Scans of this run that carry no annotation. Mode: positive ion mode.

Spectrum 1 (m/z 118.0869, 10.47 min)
Peak,Product m/z,Intensity
1,118.0868,100
2,104.9404,9
3,94.9474,10

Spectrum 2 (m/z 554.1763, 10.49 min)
Peak,Product m/z,Intensity
1,459.3529,7
2,372.1039,40
3,371.1018,100
4,356.0681,15
5,355.0707,73
6,300.0504,10
7,299.0654,31
8,297.0753,14
9,286.0013,14
10,285.0100,49
11,281.0542,17
12,227.0398,8
13,226.0433,11
14,225.0444,42
15,224.0620,35
16,223.0623,81
17,209.0119,14
18,207.0332,33

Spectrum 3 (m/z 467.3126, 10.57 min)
Peak,Product m/z,Intensity
1,467.3126,5
2,465.3737,2
3,450.2997,7
4,449.3066,30
5,342.3083,16
6,341.3041,100
7,339.2862,4
8,201.0540,8
9,201.0210,2
10,184.0467,8
11,183.0409,74
12,179.1384,2
13,155.0094,18
14,127.0155,6
15,109.1022,4
16,106.0657,3
17,98.9825,2
18,85.1019,3

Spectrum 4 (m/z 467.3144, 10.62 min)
Peak,Product m/z,Intensity
1,467.3168,6
2,465.3619,4
3,450.3122,11
4,449.2984,34
5,449.2443,3
6,447.3593,3
7,342.3099,25
8,341.3051,100
9,341.2630,4
10,285.2848,5
11,267.2091,3
12,225.7454,3
13,201.0528,16
14,183.0414,56
15,155.0092,17
16,127.0145,6
17,98.9836,7
18,97.1009,4

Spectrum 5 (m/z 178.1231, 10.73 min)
Peak,Product m/z,Intensity
1,178.1208,100
2,147.0394,6
3,139.0888,7
4,122.0532,10
5,119.0463,6
6,92.0562,10

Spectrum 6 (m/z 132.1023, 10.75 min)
Peak,Product m/z,Intensity
1,132.0998,57
2,126.9664,4
3,123.9680,5
4,121.9661,10
5,115.9648,8
6,111.0208,12
7,109.0210,5
8,87.0989,4
9,86.0985,100

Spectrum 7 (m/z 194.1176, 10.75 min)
Peak,Product m/z,Intensity
1,194.1159,100
2,154.9641,5
3,135.0471,19
4,93.0669,10

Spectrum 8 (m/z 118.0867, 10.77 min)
Peak,Product m/z,Intensity
1,118.0870,100
2,96.9436,5

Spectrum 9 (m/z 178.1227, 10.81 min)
Peak,Product m/z,Intensity
1,178.1191,100
2,160.0719,12
3,153.9388,4
4,135.9259,8
5,121.1020,5
6,113.9280,8
7,84.0850,10

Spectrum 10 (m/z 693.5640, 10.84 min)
Peak,Product m/z,Intensity
1,693.5704,100
2,691.4644,8
3,691.4288,8
4,690.5662,7
5,690.4705,6
6,659.5031,3
7,552.5110,4
8,551.5046,10
9,373.2712,3
10,355.2589,3
11,353.2676,3
12,353.1552,4
13,331.2823,4
14,305.1417,3
15,284.1407,3
16,185.0844,3
17,184.0753,3
18,149.1346,3

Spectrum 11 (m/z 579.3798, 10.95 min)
Peak,Product m/z,Intensity
1,579.3798,100
2,577.3530,20
3,577.2945,4
4,576.4321,4
5,576.3312,4
6,560.4820,4
7,558.4651,5
8,515.6693,3
9,464.3831,3
10,450.3109,3
11,397.3717,10
12,391.3524,3
13,313.2188,3
14,282.2685,2
15,179.1423,2
16,133.0987,4
17,115.0858,5
18,113.0612,3

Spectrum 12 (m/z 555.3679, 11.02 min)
Peak,Product m/z,Intensity
1,555.3650,67
2,553.6755,7
3,553.3801,28
4,552.3698,10
5,537.3631,31
6,535.3847,7
7,373.2253,9
8,305.1806,8
9,263.1310,20
10,237.1124,12
11,233.1245,8
12,231.0976,9
13,198.0831,22
14,197.0818,100
15,181.0854,14
16,149.1352,11
17,131.0866,7
18,121.0995,11

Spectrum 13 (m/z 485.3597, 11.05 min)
Peak,Product m/z,Intensity
1,485.3593,100
2,483.2885,6
3,470.3359,7
4,468.3476,6
5,467.3483,13
6,467.2537,4
7,464.3572,3
8,439.8403,4
9,374.2937,3
10,353.3034,4
11,341.2963,4
12,312.2561,4
13,303.1699,3
14,246.9509,4
15,229.2380,4
16,203.0651,9
17,165.0931,4
18,151.0079,4

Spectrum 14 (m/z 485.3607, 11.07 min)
Peak,Product m/z,Intensity
1,485.3606,100
2,483.8521,5
3,483.3595,14
4,483.2643,6
5,463.7574,5
6,450.3123,5
7,444.5083,6
8,427.1992,5
9,391.7647,5
10,313.2455,6
11,247.0007,5
12,203.0673,4
13,202.9923,5
14,197.0100,4
15,184.0461,6
16,173.1325,5
17,135.1182,5
18,119.0834,4

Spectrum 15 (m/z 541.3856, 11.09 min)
Peak,Product m/z,Intensity
1,541.3856,100
2,539.4320,8
3,539.3700,12
4,539.3422,8
5,538.9678,7
6,538.4179,8
7,523.3719,9
8,503.4419,7
9,478.3438,7
10,301.2909,14
11,300.2866,13
12,282.2748,20
13,270.2821,10
14,234.1248,7
15,197.0800,8
16,180.1158,9
17,142.0244,8
18,89.0606,12

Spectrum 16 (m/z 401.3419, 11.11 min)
Peak,Product m/z,Intensity
1,401.3453,100
2,399.3182,10
3,399.2686,11
4,390.7426,8
5,390.2672,15
6,389.2579,8
7,383.3273,12
8,345.2820,9
9,305.9899,8
10,247.1742,12
11,237.0556,8
12,205.1942,8
13,185.0836,9
14,184.0731,9
15,144.9820,12
16,134.9894,9
17,122.0586,8
18,81.0730,15

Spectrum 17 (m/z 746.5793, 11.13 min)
Peak,Product m/z,Intensity
1,744.6221,4
2,744.5768,4
3,743.5912,4
4,743.5374,3
5,742.5884,2
6,609.5212,2
7,607.5453,3
8,606.5544,20
9,605.5531,35
10,589.5258,3
11,267.2660,3
12,265.2532,4
13,247.2422,2
14,185.0752,6
15,184.0736,100
16,124.9995,3
17,121.1035,3
18,86.0934,2

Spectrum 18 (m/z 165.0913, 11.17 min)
Peak,Product m/z,Intensity
1,165.0925,100
2,137.0944,18
3,125.8888,5
4,124.0873,29
5,120.0821,7
6,115.0561,5
7,84.9637,7

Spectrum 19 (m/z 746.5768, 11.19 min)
Peak,Product m/z,Intensity
1,746.5775,37
2,744.6053,7
3,744.5454,4
4,743.6030,5
5,743.4958,2
6,737.7880,2
7,607.5577,4
8,606.5524,13
9,605.5500,53
10,605.4275,2
11,603.5383,2
12,465.3436,3
13,308.2957,2
14,267.2656,2
15,185.0762,6
16,184.0734,100
17,124.9989,6
18,104.1070,2

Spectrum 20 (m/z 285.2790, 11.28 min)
Peak,Product m/z,Intensity
1,285.2766,100
2,265.2573,5
3,252.1615,4
4,247.2427,4
5,243.0973,5
6,229.2090,6
7,226.2286,5
8,187.1718,6
9,139.1477,5
10,139.1083,5
11,117.0957,14
12,107.0762,3
13,103.0746,5
14,101.0565,4
15,96.0904,4
16,95.0883,5
17,89.0612,5
18,85.1024,18

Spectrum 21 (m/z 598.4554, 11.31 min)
Peak,Product m/z,Intensity
1,598.4540,100
2,596.4329,51
3,595.9302,11
4,595.5872,11
5,595.5103,23
6,595.4229,21
7,587.9160,13
8,581.3981,11
9,551.4011,10
10,355.2942,23
11,337.2926,10
12,318.2130,26
13,311.2798,12
14,311.1509,10
15,219.1334,20
16,161.1003,13
17,124.0440,12
18,115.0873,29

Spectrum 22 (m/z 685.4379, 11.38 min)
Peak,Product m/z,Intensity
1,685.4360,100
2,683.6255,3
3,683.5573,3
4,683.5140,4
5,683.4104,3
6,682.5051,4
7,664.4449,2
8,641.5236,3
9,628.8696,3
10,572.4716,3
11,521.4946,2
12,380.2453,2
13,353.2865,2
14,299.2689,3
15,296.1093,2
16,293.1925,3
17,184.0730,3
18,149.1348,2

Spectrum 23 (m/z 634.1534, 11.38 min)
Peak,Product m/z,Intensity
1,634.1563,100
2,632.4020,9
3,631.5161,11
4,448.1213,10
5,374.0990,10
6,373.0977,18
7,372.1010,15
8,358.0785,16
9,356.0616,8
10,355.0719,7
11,310.2839,8
12,301.0658,9
13,300.0743,12
14,287.0090,8
15,227.0373,9
16,225.0533,9
17,224.0666,14
18,209.0407,8

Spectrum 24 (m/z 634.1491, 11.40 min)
Peak,Product m/z,Intensity
1,634.1475,100
2,632.4862,7
3,631.4980,18
4,631.4554,12
5,631.3939,11
6,375.0960,18
7,374.1007,8
8,373.0859,14
9,358.0698,12
10,348.2591,10
11,337.1713,11
12,300.0611,12
13,299.0634,14
14,287.0026,7
15,243.2106,7
16,225.0583,11
17,225.0429,10
18,224.0652,10

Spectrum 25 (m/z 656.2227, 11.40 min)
Peak,Product m/z,Intensity
1,654.5858,51
2,654.5098,100
3,654.4590,77
4,653.5138,51
5,653.4705,79
6,635.5272,41
7,571.5065,57
8,515.3552,34
9,505.3669,41
10,307.2834,38
11,282.3128,36
12,263.0597,42
13,253.9351,36
14,225.0471,38
15,189.0088,36
16,175.1536,37
17,154.1319,41
18,126.0562,34

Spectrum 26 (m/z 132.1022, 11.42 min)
Peak,Product m/z,Intensity
1,132.1000,90
2,121.0271,8
3,120.0289,8
4,115.9658,7
5,111.0209,7
6,109.0139,15
7,98.0080,12
8,86.0985,100

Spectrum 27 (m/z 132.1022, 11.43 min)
Peak,Product m/z,Intensity
1,132.1041,69
2,123.9638,5
3,115.9613,14
4,110.0166,7
5,106.0211,7
6,97.0092,18
7,90.0024,7
8,88.0039,14
9,86.0978,100
10,79.0010,7

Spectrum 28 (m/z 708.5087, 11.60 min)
Peak,Product m/z,Intensity
1,708.5128,100
2,706.5910,14
3,706.5355,27
4,705.5769,10
5,664.4535,18
6,663.4571,64
7,608.3937,24
8,607.3970,32
9,552.3334,13
10,551.5024,12
11,551.3242,42
12,496.2699,11
13,495.2695,54
14,439.2046,31
15,383.1393,17
16,307.1108,11
17,185.0742,12
18,184.0728,96

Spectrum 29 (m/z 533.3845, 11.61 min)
Peak,Product m/z,Intensity
1,531.4415,7
2,531.3416,5
3,530.4262,3
4,512.6664,4
5,417.3384,3
6,409.0731,4
7,385.8960,3
8,383.3488,4
9,303.3642,3
10,277.1839,3
11,245.2178,4
12,195.0692,4
13,193.9107,4
14,178.0596,14
15,177.0546,100
16,177.0255,4
17,145.0271,20
18,97.0624,4

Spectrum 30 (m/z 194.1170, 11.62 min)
Peak,Product m/z,Intensity
1,194.1195,100
2,177.0749,8
3,172.9837,7
4,139.0850,5
5,136.0481,10
6,135.9318,8
7,135.0470,29

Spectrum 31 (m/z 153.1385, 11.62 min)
Peak,Product m/z,Intensity
1,153.1390,100
2,125.1123,12

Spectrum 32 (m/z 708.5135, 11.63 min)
Peak,Product m/z,Intensity
1,708.5073,100
2,706.5413,12
3,705.5728,12
4,664.4645,37
5,663.4568,80
6,608.3944,20
7,607.3928,44
8,552.3279,15
9,551.3287,48
10,497.2613,10
11,496.2746,24
12,495.2651,76
13,440.2036,17
14,439.2054,63
15,383.1439,44
16,327.0796,13
17,185.0746,9
18,184.0746,75

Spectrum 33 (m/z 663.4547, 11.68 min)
Peak,Product m/z,Intensity
1,663.4523,100
2,661.5211,15
3,661.4551,9
4,660.4998,16
5,608.3759,13
6,607.3983,24
7,552.3367,20
8,551.3309,33
9,497.2784,7
10,496.2722,27
11,495.2671,40
12,488.4457,7
13,439.2019,40
14,383.1393,21
15,327.0799,14
16,264.2709,7
17,184.0725,19
18,133.1029,8

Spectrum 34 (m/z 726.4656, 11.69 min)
Peak,Product m/z,Intensity
1,724.5435,1
2,723.5623,2
3,688.4473,1
4,687.4407,9
5,686.4384,44
6,685.4369,100
7,664.4505,1
8,663.4515,3
9,497.2751,1
10,495.2654,3
11,363.2862,2
12,339.2852,2
13,335.2586,2
14,184.0732,12

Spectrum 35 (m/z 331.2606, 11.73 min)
Peak,Product m/z,Intensity
1,331.2587,100
2,329.2404,2
3,329.1630,2
4,318.0070,2
5,293.1468,2
6,290.1711,3
7,290.0399,3
8,289.1445,2
9,261.1817,2
10,249.9591,2
11,240.2679,2
12,226.2417,2
13,217.1595,2
14,203.1329,2
15,197.0240,2
16,184.8590,3
17,165.1142,3
18,141.0510,3

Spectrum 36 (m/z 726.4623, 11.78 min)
Peak,Product m/z,Intensity
1,724.5562,1
2,724.2592,1
3,723.5399,1
4,703.4327,1
5,688.4447,1
6,687.4428,8
7,686.4402,40
8,686.3555,1
9,685.4366,100
10,685.3571,2
11,685.2305,3
12,683.2272,2
13,664.4493,1
14,663.4540,1
15,439.2022,1
16,185.0755,2
17,184.0730,42
18,124.9965,1

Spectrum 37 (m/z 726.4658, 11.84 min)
Peak,Product m/z,Intensity
1,724.5220,2
2,723.5837,1
3,688.4462,1
4,687.4376,9
5,686.4412,44
6,685.4362,100
7,685.3184,2
8,664.4443,1
9,663.4519,1
10,185.0771,3
11,184.0731,73
12,124.9982,5

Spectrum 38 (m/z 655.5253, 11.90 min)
Peak,Product m/z,Intensity
1,655.5309,100
2,653.4686,11
3,652.5159,6
4,635.6273,5
5,634.5098,4
6,618.5507,5
7,575.5582,4
8,485.3730,4
9,403.3568,4
10,346.2440,5
11,336.1548,4
12,335.1509,5
13,325.2750,4
14,322.2055,5
15,317.3012,4
16,277.2525,4
17,198.1135,4
18,155.0010,4

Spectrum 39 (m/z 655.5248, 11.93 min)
Peak,Product m/z,Intensity
1,655.5280,100
2,653.5317,6
3,653.4805,6
4,653.4388,4
5,652.5116,3
6,652.4702,7
7,635.5290,3
8,617.5399,5
9,595.8970,3
10,589.5593,5
11,526.4526,3
12,495.4267,3
13,385.2660,4
14,359.1917,3
15,164.1510,3
16,140.0686,3
17,121.1033,4
18,91.0557,3

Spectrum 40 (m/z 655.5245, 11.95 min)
Peak,Product m/z,Intensity
1,655.5275,100
2,653.5023,11
3,652.5089,4
4,617.5644,5
5,485.3650,3
6,419.2933,4
7,402.2607,4
8,391.2798,4
9,337.1633,4
10,309.2794,5
11,307.2503,5
12,245.2309,4
13,203.1268,5
14,199.0016,4
15,197.1273,4
16,148.9375,3
17,147.1168,3
18,106.0321,4

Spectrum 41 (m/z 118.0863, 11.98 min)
Peak,Product m/z,Intensity
1,118.0862,100
2,76.9329,5

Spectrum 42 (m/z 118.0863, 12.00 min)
Peak,Product m/z,Intensity
1,118.0857,100
2,86.0991,5

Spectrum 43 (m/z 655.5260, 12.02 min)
Peak,Product m/z,Intensity
1,655.5254,100
2,653.5012,6
3,653.4465,3
4,652.5753,2
5,652.5063,3
6,561.4793,2
7,557.4042,2
8,524.8339,2
9,398.3605,2
10,357.2807,6
11,346.2462,2
12,339.2817,3
13,335.2205,2
14,313.2710,2
15,186.1152,2
16,173.1374,2
17,137.0527,2
18,119.0847,2

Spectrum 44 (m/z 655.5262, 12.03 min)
Peak,Product m/z,Intensity
1,655.5279,100
2,653.5088,9
3,549.3256,2
4,543.4649,2
5,475.2878,2
6,421.7718,2
7,374.2489,2
8,371.2247,2
9,357.2766,3
10,337.2110,2
11,267.1949,2
12,233.1436,3
13,221.1575,2
14,195.1373,2
15,194.1246,2
16,181.1563,2
17,179.1042,3
18,123.1185,2

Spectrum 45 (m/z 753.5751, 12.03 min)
Peak,Product m/z,Intensity
1,753.5844,23
2,751.5078,3
3,751.4797,2
4,750.5916,2
5,750.5262,4
6,695.5129,3
7,694.5145,7
8,611.5374,4
9,571.5254,3
10,570.5201,8
11,389.3032,20
12,364.2628,7
13,363.2886,2
14,185.0765,3
15,184.0721,100
16,146.9822,4
17,125.0001,3
18,81.0721,2

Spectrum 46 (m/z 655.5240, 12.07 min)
Peak,Product m/z,Intensity
1,655.5248,100
2,653.5300,4
3,653.4921,4
4,653.4456,4
5,652.5132,2
6,652.4149,2
7,617.5415,2
8,587.4346,2
9,545.4988,2
10,375.2606,2
11,373.2904,2
12,372.3419,2
13,331.2554,2
14,294.2550,2
15,272.9619,2
16,135.1174,4
17,115.0365,2
18,87.0439,3

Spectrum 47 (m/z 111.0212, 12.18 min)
Peak,Product m/z,Intensity
1,109.1059,8
2,109.0218,91
3,108.9073,17
4,106.0177,19
5,101.0111,20
6,100.0129,26
7,97.0074,82
8,89.0025,38
9,88.0043,100

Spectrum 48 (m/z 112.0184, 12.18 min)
Peak,Product m/z,Intensity
1,109.0170,100
2,107.0166,75
3,106.0149,52
4,100.0127,65
5,98.0084,91
6,97.0098,56
7,89.9954,15
8,89.0049,62
9,88.0082,61

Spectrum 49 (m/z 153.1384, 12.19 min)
Peak,Product m/z,Intensity
1,153.1391,100
2,112.0705,7

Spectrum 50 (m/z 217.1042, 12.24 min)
Peak,Product m/z,Intensity
1,217.1056,100
2,215.2498,11
3,176.1181,9
4,123.0910,14

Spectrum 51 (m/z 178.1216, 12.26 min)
Peak,Product m/z,Intensity
1,178.1206,100
2,154.9399,6
3,138.1155,8
4,117.0328,12

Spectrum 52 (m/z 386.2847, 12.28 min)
Peak,Product m/z,Intensity
1,384.3561,5
2,384.2910,5
3,384.2083,4
4,369.2869,9
5,346.2146,8
6,339.3426,5
7,323.2106,5
8,307.1392,9
9,301.1503,6
10,295.2247,5
11,257.0862,6
12,254.1600,8
13,251.0752,4
14,243.8072,5
15,191.1780,5
16,131.0006,5
17,107.0670,14
18,106.0658,100

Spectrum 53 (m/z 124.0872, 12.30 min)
Peak,Product m/z,Intensity
1,124.0871,100
2,124.0380,11
3,123.9602,1
4,123.0913,10
5,123.0594,2

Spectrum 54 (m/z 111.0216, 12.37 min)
Peak,Product m/z,Intensity
1,111.0230,5
2,109.0184,22
3,107.0140,6
4,106.0151,47
5,101.0138,8
6,100.8662,3
7,100.0141,20
8,98.0084,15
9,97.0105,100
10,92.0095,4
11,89.0028,10
12,88.0062,74
13,87.9843,4
14,83.9997,4
15,78.9991,10
16,78.9815,3

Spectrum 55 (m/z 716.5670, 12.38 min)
Peak,Product m/z,Intensity
1,716.5626,6
2,700.5627,5
3,699.5619,37
4,698.5550,88
5,577.5236,17
6,538.5084,6
7,537.5063,18
8,536.5024,54
9,519.4996,14
10,518.4891,13
11,506.4934,7
12,283.2826,5
13,282.2775,10
14,265.2697,14
15,264.2684,100
16,253.2735,6
17,252.2681,15
18,184.0735,61

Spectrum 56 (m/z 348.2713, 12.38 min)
Peak,Product m/z,Intensity
1,348.2701,24
2,346.7361,9
3,329.3168,8
4,328.2068,10
5,326.7126,41
6,326.2163,10
7,325.2187,11
8,322.1772,8
9,307.2649,7
10,282.8963,8
11,236.9817,7
12,230.1352,7
13,221.2224,7
14,221.0914,10
15,213.1608,9
16,108.0501,14
17,107.0680,14
18,106.0665,100

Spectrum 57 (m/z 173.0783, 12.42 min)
Peak,Product m/z,Intensity
1,173.0787,100
2,172.1350,14

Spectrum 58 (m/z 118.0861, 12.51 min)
Peak,Product m/z,Intensity
1,118.0859,100
2,100.0758,10

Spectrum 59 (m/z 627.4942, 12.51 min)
Peak,Product m/z,Intensity
1,627.4921,100
2,625.5574,18
3,625.4771,68
4,625.4175,17
5,624.4685,13
6,624.4038,7
7,610.4916,7
8,609.4877,9
9,402.3409,4
10,348.2639,7
11,347.3095,4
12,346.2522,6
13,331.2646,5
14,248.1722,5
15,247.1612,10
16,219.1328,5
17,147.1162,7
18,115.0877,4

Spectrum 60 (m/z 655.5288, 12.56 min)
Peak,Product m/z,Intensity
1,655.5278,100
2,653.5802,2
3,653.5092,7
4,652.5028,2
5,652.2054,2
6,631.9503,2
7,619.4523,2
8,617.5482,2
9,617.4109,2
10,614.5465,5
11,550.5533,3
12,463.3217,2
13,405.3515,2
14,346.2433,3
15,338.1740,2
16,337.2718,2
17,195.1513,2
18,133.1018,2

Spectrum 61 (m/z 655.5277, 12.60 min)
Peak,Product m/z,Intensity
1,655.5274,100
2,653.5223,8
3,653.4634,4
4,652.5565,2
5,652.5059,6
6,652.4504,4
7,652.4292,3
8,617.5476,4
9,614.5574,7
10,607.4474,2
11,550.5559,5
12,543.4741,2
13,364.3451,2
14,355.2598,2
15,355.1888,2
16,311.1608,2
17,285.1089,3
18,123.0835,2

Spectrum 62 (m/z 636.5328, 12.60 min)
Peak,Product m/z,Intensity
1,636.5375,100
2,634.5145,10
3,634.4816,5
4,634.4226,6
5,633.5068,20
6,633.4409,10
7,617.5258,10
8,603.4484,6
9,573.5400,11
10,572.5453,11
11,543.4783,11
12,526.4677,9
13,525.4630,12
14,283.2552,4
15,235.1263,5
16,229.8947,4
17,151.1373,4
18,133.1010,4

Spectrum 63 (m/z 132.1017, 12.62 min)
Peak,Product m/z,Intensity
1,132.1040,55
2,121.9666,17
3,115.9648,5
4,112.0195,11
5,111.0190,3
6,97.0099,8
7,86.0976,100

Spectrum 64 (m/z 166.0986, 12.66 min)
Peak,Product m/z,Intensity
1,166.0966,100
2,123.0918,5
3,108.0577,6
4,82.0658,7

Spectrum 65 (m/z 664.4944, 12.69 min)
Peak,Product m/z,Intensity
1,664.4940,33
2,662.5455,8
3,662.5165,8
4,662.4439,7
5,661.5370,10
6,661.4285,5
7,525.4701,4
8,524.4693,48
9,523.4728,100
10,299.2577,10
11,269.2710,4
12,268.2683,5
13,225.2236,5
14,207.2169,4
15,163.1462,3
16,151.1446,4
17,137.1314,5
18,83.0860,4

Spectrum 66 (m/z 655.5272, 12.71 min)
Peak,Product m/z,Intensity
1,655.5283,100
2,653.5093,23
3,652.5079,6
4,648.0340,3
5,637.6756,2
6,619.5652,3
7,617.5457,4
8,617.4212,2
9,476.4605,2
10,459.1595,2
11,415.3080,2
12,357.3113,2
13,346.2299,2
14,275.1341,3
15,259.2095,3
16,254.1521,3
17,245.1880,2
18,189.0111,3

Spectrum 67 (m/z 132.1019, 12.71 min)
Peak,Product m/z,Intensity
1,132.1004,67
2,98.0077,21
3,97.0092,7
4,88.0056,11
5,87.1001,10
6,86.0988,100
7,85.9670,7

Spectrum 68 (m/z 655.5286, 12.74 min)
Peak,Product m/z,Intensity
1,655.5295,100
2,653.5139,12
3,652.4933,4
4,651.4847,2
5,641.5485,3
6,617.3949,5
7,571.5163,2
8,567.4832,3
9,399.2931,2
10,389.7601,2
11,343.2248,2
12,321.2377,3
13,310.3123,2
14,249.1606,3
15,243.2156,2
16,235.1272,2
17,210.9902,2
18,95.0859,2

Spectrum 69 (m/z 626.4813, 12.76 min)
Peak,Product m/z,Intensity
1,626.4835,100
2,623.5013,5
3,623.3824,4
4,611.5019,3
5,609.4758,5
6,383.3317,10
7,366.2998,12
8,365.3177,16
9,347.3065,7
10,346.2473,6
11,267.1803,4
12,247.1343,5
13,194.1320,5
14,165.0854,3
15,159.0755,4
16,149.0983,4
17,116.0717,5
18,115.0874,16

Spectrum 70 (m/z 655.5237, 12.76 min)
Peak,Product m/z,Intensity
1,655.5276,100
2,653.5102,11
3,652.5090,4
4,652.1918,2
5,617.5458,2
6,497.3777,2
7,447.3858,2
8,437.4554,2
9,435.4461,2
10,347.2501,2
11,291.1811,3
12,282.2753,2
13,266.0838,3
14,205.1571,2
15,201.0953,2
16,179.1023,4
17,173.1150,2
18,132.1028,2

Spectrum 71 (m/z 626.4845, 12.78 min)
Peak,Product m/z,Intensity
1,626.4828,100
2,624.5132,4
3,623.5237,3
4,623.4768,6
5,383.3289,10
6,366.3093,9
7,365.3147,5
8,347.2515,3
9,346.2485,6
10,328.2382,4
11,319.2227,3
12,318.2135,4
13,307.2762,3
14,289.1754,7
15,247.1628,5
16,159.0760,4
17,116.0747,3
18,115.0859,22

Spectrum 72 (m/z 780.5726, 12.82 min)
Peak,Product m/z,Intensity
1,777.5551,5
2,446.1227,8
3,372.0988,16
4,371.1015,12
5,361.2737,12
6,359.0293,7
7,357.0668,10
8,356.0693,7
9,355.0723,15
10,322.3472,5
11,300.0603,5
12,299.0642,8
13,285.0138,11
14,225.0443,6
15,223.0647,11
16,184.0728,100
17,167.0532,5
18,125.0021,5

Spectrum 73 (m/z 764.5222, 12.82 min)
Peak,Product m/z,Intensity
1,764.5184,63
2,762.5929,13
3,762.4987,4
4,761.5790,21
5,761.5016,4
6,760.5760,19
7,705.4788,5
8,625.5075,15
9,624.5048,36
10,623.4998,64
11,594.5094,8
12,390.3116,5
13,355.2823,7
14,185.0739,6
15,184.0727,100
16,151.1130,4
17,121.0999,6
18,101.0718,17

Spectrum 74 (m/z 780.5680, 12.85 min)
Peak,Product m/z,Intensity
1,780.5599,39
2,778.5507,4
3,777.5983,3
4,776.6240,5
5,639.5704,5
6,637.5627,5
7,421.3327,4
8,420.3279,6
9,372.1075,4
10,371.1038,3
11,361.2723,9
12,356.0703,4
13,355.0720,5
14,322.3455,3
15,264.2699,5
16,185.0754,7
17,184.0735,100
18,124.9997,6

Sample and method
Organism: Mus musculus
Acquired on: maXis
Preparation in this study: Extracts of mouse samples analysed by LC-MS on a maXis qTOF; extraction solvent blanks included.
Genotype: wild type
Model: MUP-uPA
Title: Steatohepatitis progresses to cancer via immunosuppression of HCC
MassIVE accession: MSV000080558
